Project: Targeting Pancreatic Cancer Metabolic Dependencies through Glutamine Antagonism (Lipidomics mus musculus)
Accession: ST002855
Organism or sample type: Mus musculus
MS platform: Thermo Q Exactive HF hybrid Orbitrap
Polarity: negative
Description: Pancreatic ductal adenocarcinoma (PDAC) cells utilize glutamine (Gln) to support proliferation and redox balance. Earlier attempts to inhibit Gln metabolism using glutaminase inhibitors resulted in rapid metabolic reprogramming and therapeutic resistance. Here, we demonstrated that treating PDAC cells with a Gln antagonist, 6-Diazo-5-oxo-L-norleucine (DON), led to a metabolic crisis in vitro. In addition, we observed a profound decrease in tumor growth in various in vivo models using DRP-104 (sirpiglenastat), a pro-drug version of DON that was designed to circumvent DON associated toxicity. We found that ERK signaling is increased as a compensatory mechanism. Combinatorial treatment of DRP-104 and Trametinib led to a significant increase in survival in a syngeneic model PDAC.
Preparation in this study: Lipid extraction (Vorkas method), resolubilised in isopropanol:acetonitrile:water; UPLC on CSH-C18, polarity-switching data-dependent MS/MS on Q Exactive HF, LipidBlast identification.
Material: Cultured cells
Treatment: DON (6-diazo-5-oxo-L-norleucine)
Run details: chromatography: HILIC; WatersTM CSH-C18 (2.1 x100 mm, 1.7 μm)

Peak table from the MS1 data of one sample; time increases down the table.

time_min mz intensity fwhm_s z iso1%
19.54 378.177 4.4e4 6 - -
19.54 431.240 4.4e4 6 - -
19.54 447.224 4.4e4 5 - -
19.54 497.261 4.4e4 8 - -
19.54 408.188 4.4e4 6 - -
19.54 371.171 4.4e4 5 - -
19.54 466.229 4.4e4 6 - -
19.54 359.183 4.4e4 8 - -
19.54 356.172 4.3e4 8 - -
19.54 430.209 4.3e4 6 - -
19.54 377.193 4.2e4 6 - -
19.54 478.229 4.2e4 5 - -
19.54 445.256 4.2e4 6 - -
19.54 358.151 4.2e4 6 - -
19.54 493.266 4.2e4 8 - -
19.54 389.193 4.2e4 6 - -
19.54 495.245 4.2e4 5 - -
19.54 444.224 4.2e4 5 - -
19.54 405.177 4.1e4 4 - -
19.54 386.182 4.1e4 6 - -
19.54 458.240 4.1e4 5 - -
19.54 369.203 4.1e4 8 - -
19.54 397.208 4.1e4 6 - -
19.54 461.240 4.1e4 6 - -
19.54 452.214 4.0e4 6 - -
19.54 366.177 4.0e4 6 - -
19.54 376.162 4.0e4 6 - -
19.54 445.245 4.0e4 6 - -
19.54 391.161 3.9e4 4 - -
19.54 479.261 3.9e4 6 - -
19.54 477.234 3.9e4 5 - -
19.54 355.177 3.9e4 5 - -
19.54 414.214 3.8e4 6 - -
19.54 355.188 3.8e4 8 - -
19.54 364.162 3.8e4 5 - -
19.54 383.192 3.8e4 9 - -
19.54 357.156 3.8e4 6 - -
19.54 488.250 3.7e4 5 - -
19.54 445.208 3.7e4 4 - -
19.54 437.203 3.6e4 5 - -
19.54 534.292 3.6e4 5 - -
19.54 472.256 3.5e4 5 - -
19.54 381.177 3.5e4 6 - -
19.54 487.266 3.5e4 8 - -
19.54 471.245 3.5e4 8 - -
19.54 443.240 3.5e4 8 - -
19.54 401.193 3.5e4 5 - -
19.54 474.235 3.5e4 5 - -
19.54 463.230 3.5e4 6 - -
19.54 415.209 3.4e4 8 - -
19.54 385.198 3.4e4 8 - -
19.54 446.204 3.4e4 6 - -
19.54 489.245 3.4e4 4 - -
19.54 367.161 3.4e4 6 - -
19.54 423.187 3.4e4 5 - -
19.54 387.166 3.4e4 8 - -
19.54 407.204 3.3e4 6 - -
19.54 429.224 3.3e4 8 - -
19.54 385.187 3.3e4 6 - -
19.54 510.256 3.3e4 8 - -
19.54 401.182 3.2e4 6 - -
19.54 419.204 3.2e4 6 - -
19.54 365.145 3.2e4 4 - -
19.54 552.303 3.2e4 6 - -
19.54 464.214 3.2e4 5 - -
19.54 445.219 3.2e4 8 - -
19.54 375.177 3.2e4 4 - -
19.54 388.162 3.2e4 5 - -
19.54 457.256 3.2e4 6 - -
19.54 459.235 3.2e4 8 - -
19.54 371.182 3.1e4 6 - -
19.54 535.288 3.1e4 5 - -
19.54 428.193 3.1e4 5 - -
19.54 368.172 3.1e4 5 - -
19.54 469.229 3.1e4 5 - -
19.54 518.260 3.1e4 4 - -
19.54 538.287 3.1e4 6 - -
19.54 420.188 3.1e4 6 - -
19.54 463.219 3.1e4 5 - -
19.54 522.256 3.1e4 5 - -
19.54 496.240 3.1e4 5 - -
19.54 473.250 3.1e4 6 - -
19.54 507.256 3.1e4 6 - -
19.54 509.260 3.1e4 6 - -
19.54 508.240 3.0e4 5 - -
19.54 425.203 3.0e4 6 - -
19.54 359.135 3.0e4 5 - -
19.54 438.198 3.0e4 6 - -
19.54 484.240 3.0e4 9 - -
19.54 373.151 3.0e4 5 - -
19.54 482.224 3.0e4 5 - -
19.54 415.198 2.9e4 6 - -
19.54 383.219 2.9e4 10 - -
19.54 509.272 2.9e4 6 - -
19.54 481.229 2.9e4 5 - -
19.54 402.177 2.9e4 6 - -
19.54 498.256 2.9e4 6 - -
19.54 474.245 2.9e4 6 - -
19.54 536.271 2.8e4 5 - -
19.54 426.198 2.8e4 5 - -
